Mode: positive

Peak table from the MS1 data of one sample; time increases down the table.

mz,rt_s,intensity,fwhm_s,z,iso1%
787.236,260,4.0e1,2,-,-
113.968,260,5.9e1,14,-,-
919.407,260,1.6e1,4,-,-
186.961,261,2.9e1,3,-,-
102.094,261,2.1e1,24,-,-
612.184,261,1.5e1,4,-,-
110.021,261,1.2e1,3,-,-
128.955,261,3.2e1,11,-,-
130.972,261,2.3e1,5,-,-
816.250,261,1.7e1,4,-,-
741.218,262,1.0e1,2,-,-
472.035,262,3.2e1,3,-,-
155.005,262,2.6e1,6,-,-
516.036,262,1.8e1,5,-,-
355.111,263,4.4e1,3,-,-
100.513,263,1.0e1,5,-,-
1306.269,264,2.3e1,3,-,-
1928.450,265,3.4e1,3,-,-
819.200,265,2.9e1,2,-,-
1251.373,265,3.8e1,3,-,-
652.131,266,2.0e1,4,-,-
663.137,266,3.3e1,4,-,-
110.023,267,1.3e1,7,-,-
832.134,267,1.5e1,4,-,-
130.011,268,1.0e1,6,-,-
142.970,268,9.1e0,4,-,-
102.094,269,2.0e1,9,-,-
539.256,269,1.2e1,3,-,-
158.007,270,2.0e1,4,-,-
201.010,270,1.3e1,5,-,-
738.105,270,1.0e1,3,-,-
374.238,270,4.2e1,2,-,-
803.233,271,3.3e1,2,-,-
115.965,271,1.1e1,7,-,-
593.170,272,4.6e1,4,-,-
566.181,272,1.6e1,4,-,-
130.969,273,3.1e1,13,-,-
155.013,273,1.7e1,3,-,-
610.195,275,5.2e1,3,-,-
143.123,275,1.4e1,3,-,-
819.195,276,4.0e1,3,-,-
158.005,276,1.7e1,8,-,-
577.170,277,3.9e1,6,-,-
107.075,277,1.1e1,6,-,-
163.138,277,3.2e1,4,-,-
363.156,277,3.1e1,4,-,-
756.325,277,1.8e1,7,-,-
100.510,277,1.2e1,7,-,-
371.254,278,1.5e1,2,-,-
520.204,280,4.5e1,4,-,-
468.239,280,2.7e1,4,-,-
112.017,280,1.3e1,8,-,-
102.093,281,2.6e1,3,-,-
621.238,281,1.2e1,2,-,-
562.049,283,1.9e1,5,-,-
155.002,283,2.6e1,8,-,-
112.959,283,1.2e1,5,-,-
897.217,284,4.7e1,2,-,-
186.960,284,3.0e1,2,-,-
578.177,284,1.7e1,5,-,-
655.190,284,5.9e1,4,1,36
698.731,285,1.1e1,3,-,-
316.046,285,9.1e0,4,-,-
130.973,286,2.5e1,3,-,-
481.110,286,2.4e1,4,-,-
100.510,286,1.0e1,10,-,-
577.163,287,5.6e1,16,-,-
130.970,287,2.9e1,9,-,-
677.199,287,1.8e1,5,-,-
578.154,288,2.2e1,4,-,-
113.967,288,5.5e1,26,-,-
112.019,288,1.3e1,3,-,-
596.172,289,1.6e1,9,-,-
158.004,289,1.5e1,6,-,-
147.047,290,4.2e1,4,-,-
679.107,290,3.9e1,3,-,-
375.007,290,2.1e1,3,-,-
395.196,290,1.6e1,4,-,-
853.128,290,1.6e1,3,-,-
854.648,290,1.4e1,3,-,-
821.206,291,1.8e1,5,-,-
801.894,291,6.2e1,2,-,-
428.082,291,5.4e1,3,-,-
429.078,291,3.9e1,5,-,-
1626.395,291,2.6e1,4,-,-
1658.337,291,1.7e1,3,-,-
1573.453,292,4.2e1,2,-,-
813.198,292,3.9e1,4,-,-
178.066,292,1.0e1,5,-,-
774.865,292,6.3e1,4,-,-
1594.353,293,4.1e1,3,1,148
827.127,293,3.7e1,3,-,-
1543.419,293,2.4e1,3,-,-
596.184,293,2.1e1,4,-,-
793.198,293,5.0e1,4,-,-
413.072,293,4.3e1,3,-,-
798.188,293,3.0e1,3,-,-
794.188,293,2.6e1,4,-,-
509.135,294,5.3e1,4,-,-
414.067,294,1.4e1,4,-,-
625.188,295,5.1e1,7,-,-
577.166,296,6.2e1,3,-,-
677.195,296,2.2e1,2,-,-
817.244,296,1.0e1,4,-,-
100.510,296,9.1e0,4,-,-
186.962,297,2.4e1,9,-,-
130.969,298,4.2e1,6,-,-
331.165,298,2.6e1,5,-,-
155.002,298,2.6e1,7,-,-
110.020,298,1.3e1,9,-,-
115.968,298,1.7e1,5,-,-
595.170,299,5.9e1,6,-,-
158.012,300,1.0e1,3,-,-
207.109,301,4.1e1,3,-,-
534.220,301,2.7e1,4,-,-
595.297,301,2.5e1,8,-,-
510.238,301,6.1e1,3,-,-
516.196,301,1.1e1,3,-,-
186.958,302,2.0e1,5,-,-
540.240,303,3.1e1,4,-,-
596.278,303,2.8e1,5,-,-
657.200,304,1.1e1,4,-,-
155.007,305,2.9e1,13,-,-
158.006,305,1.8e1,4,-,-
509.141,306,2.2e1,3,-,-
114.973,306,1.3e1,4,-,-
351.083,307,3.3e1,5,-,-
182.989,307,1.3e1,4,-,-
145.054,307,1.1e1,4,-,-
743.235,307,2.2e1,3,-,-
742.219,308,6.0e1,5,-,-
788.231,308,3.1e1,3,-,-
128.955,310,4.1e1,17,-,-
113.967,311,5.7e1,36,-,-
100.509,311,1.3e1,6,-,-
130.968,312,3.5e1,8,-,-
155.004,312,2.6e1,7,-,-
477.297,312,4.8e1,3,-,-
717.198,312,1.8e1,3,-,-
110.021,313,1.7e1,10,-,-
775.201,313,1.0e1,5,-,-
550.243,313,4.8e1,5,-,-
191.147,313,2.7e1,5,-,-
158.008,313,2.2e1,5,-,-
371.209,313,1.9e1,3,-,-
391.188,313,1.3e1,4,-,-
550.254,314,5.7e1,7,-,-
123.047,314,2.9e1,3,-,-
393.202,314,1.7e1,2,-,-
105.038,314,4.1e1,4,-,-
111.021,315,4.1e1,22,-,-
142.970,315,1.2e1,4,-,-
115.969,316,1.1e1,6,-,-
829.194,317,5.2e1,4,-,-
1351.347,317,4.8e1,3,-,-
830.186,317,2.5e1,5,-,-
525.124,318,5.1e1,4,1,41
1041.177,318,2.9e1,3,-,-
509.123,318,2.1e1,5,-,-
631.129,318,1.4e1,4,-,-
992.246,318,1.1e1,3,-,-
525.137,319,4.4e1,4,-,-
757.211,319,3.8e1,4,-,-
469.050,319,2.6e1,3,-,-
758.226,319,1.8e1,3,-,-
301.078,320,4.2e1,3,-,-
558.076,320,2.7e1,2,-,-
979.213,320,1.0e1,3,-,-
402.251,321,4.1e1,2,-,-
201.014,321,1.8e1,6,-,-
110.023,322,1.4e1,6,-,-
817.229,323,1.2e1,4,-,-
837.269,324,2.4e1,3,-,-
185.993,324,1.6e1,6,-,-
169.986,324,1.2e1,6,-,-
521.244,324,2.4e1,8,-,-
102.012,325,9.1e0,5,-,-
521.237,325,2.4e1,9,-,-
143.964,325,1.1e1,6,-,-
772.225,326,1.1e1,4,-,-
182.993,327,1.6e1,5,-,-
100.510,327,1.3e1,20,-,-
128.956,328,4.2e1,11,-,-
685.184,328,3.3e1,4,-,-
158.008,328,1.8e1,3,-,-
392.262,329,3.6e1,5,-,-
115.968,329,1.9e1,10,-,-
112.018,329,2.3e1,22,-,-
331.088,331,4.2e1,4,-,-
829.222,331,1.3e1,3,-,-
681.203,331,1.4e1,5,-,-
964.306,331,1.2e1,5,-,-
179.072,331,1.0e1,6,-,-
754.259,332,6.3e1,3,1,39
759.221,332,2.3e1,3,-,-
717.227,332,1.2e1,3,-,-
671.207,332,4.3e1,3,-,-
285.170,332,3.7e1,6,-,-
114.973,333,1.1e1,14,-,-
511.193,334,2.5e1,3,-,-
